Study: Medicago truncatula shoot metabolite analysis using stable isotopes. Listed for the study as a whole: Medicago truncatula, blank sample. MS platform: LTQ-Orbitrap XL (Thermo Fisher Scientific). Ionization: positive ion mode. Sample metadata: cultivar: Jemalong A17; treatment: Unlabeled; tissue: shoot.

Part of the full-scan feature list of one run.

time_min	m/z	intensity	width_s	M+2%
30.54	693.314	6.4e5	11	10
30.54	882.471	5.4e5	16	14
30.54	674.324	3.9e5	11	-
30.54	838.445	2.8e5	15	12
30.54	588.339	1.7e5	22	-
30.54	854.439	1.5e5	13	-
30.54	670.238	1.2e5	11	-
30.58	589.323	1.4e5	11	-
30.62	898.466	1.2e5	16	-
30.66	926.497	4.0e5	16	15
30.66	482.297	1.2e5	99	-
30.70	211.170	6.2e5	11	-
30.70	191.143	5.5e5	11	-
30.70	209.154	4.6e5	13	-
30.70	575.251	4.4e5	11	-
30.70	193.159	4.0e5	11	-
30.70	133.101	2.9e5	9	-
30.70	528.229	2.3e5	11	-
30.70	616.319	1.7e5	11	-
30.70	970.523	1.6e5	15	-
30.70	175.148	1.5e5	11	-
30.70	135.117	1.4e5	9	-
30.74	439.158	3.5e5	11	-
30.74	399.166	2.8e5	9	-
30.74	531.114	2.7e5	11	-
30.74	501.270	1.6e5	11	-
30.74	462.234	1.3e5	9	-
30.77	498.255	1.8e5	9	-
30.81	425.179	6.6e5	11	-
30.81	221.075	2.4e5	11	-
30.81	448.255	2.1e5	11	-
30.81	441.144	1.3e5	11	-
30.84	957.507	1.8e5	13	-
30.99	723.325	6.0e5	12	10
30.99	739.314	2.2e5	9	-
30.99	700.249	1.2e5	12	-
31.03	396.223	3.8e5	12	-
31.03	401.179	1.2e5	12	-
31.07	930.507	4.9e5	9	13
31.11	591.339	2.2e5	14	-
31.11	694.293	1.8e5	12	-
31.11	434.203	1.8e5	12	-
31.15	652.288	1.3e5	14	-
31.15	286.165	1.2e5	9	-
31.19	676.282	7.4e5	11	-
31.19	693.315	3.6e5	9	-
31.19	975.458	1.7e5	12	18
31.19	105.942	1.3e5	12	-
31.22	334.223	1.6e5	40	-
31.22	420.260	1.2e5	139	-
31.30	284.150	2.3e5	10	-
31.30	191.143	1.8e5	10	-
31.30	946.393	1.5e5	13	-
31.33	186.957	2.4e5	13	-
31.33	209.154	2.0e5	12	-
31.33	158.962	1.5e5	8	-
31.37	363.166	4.3e5	10	-
31.37	922.487	4.0e5	10	-
31.37	345.155	2.6e5	10	-
31.37	217.073	2.4e5	10	-
31.37	327.144	2.4e5	10	-
31.37	249.061	2.1e5	10	-
31.37	210.047	1.7e5	10	-
31.37	472.208	1.5e5	8	-
31.37	115.112	1.4e5	10	-
31.37	246.094	1.4e5	12	-
31.37	321.119	1.4e5	10	-
31.37	303.108	1.2e5	10	-
31.40	631.277	4.5e5	10	-
31.40	491.181	3.0e5	12	-
31.40	661.288	1.8e5	10	-
31.40	647.272	1.8e5	14	-
31.40	398.276	1.6e5	10	-
31.43	690.334	1.8e5	10	-
31.43	533.258	1.6e5	8	-
31.43	556.334	1.3e5	8	-
31.46	572.329	1.9e5	11	-
31.46	673.308	1.8e5	10	-
31.46	659.272	1.7e5	10	-
31.54	547.146	5.9e5	9	-
31.67	217.073	5.3e5	11	-
31.67	321.119	4.5e5	9	-
31.67	115.112	4.2e5	9	-
31.67	209.561	2.0e5	9	-
31.67	290.088	1.4e5	9	-
31.67	210.047	1.4e5	9	-
31.67	309.134	1.3e5	9	-
31.70	472.207	7.7e5	9	-
31.70	249.061	5.3e5	9	-
31.70	927.443	4.7e5	9	12
31.70	303.108	4.7e5	9	-
31.70	491.181	4.4e5	13	4
31.70	327.144	4.1e5	9	-
31.70	231.050	3.4e5	9	-
31.70	905.461	3.3e5	9	-
31.70	698.321	3.2e5	9	-
31.70	205.180	3.0e5	9	-
31.70	453.234	2.3e5	9	-
31.70	943.407	2.3e5	9	-
31.70	397.171	2.3e5	9	-
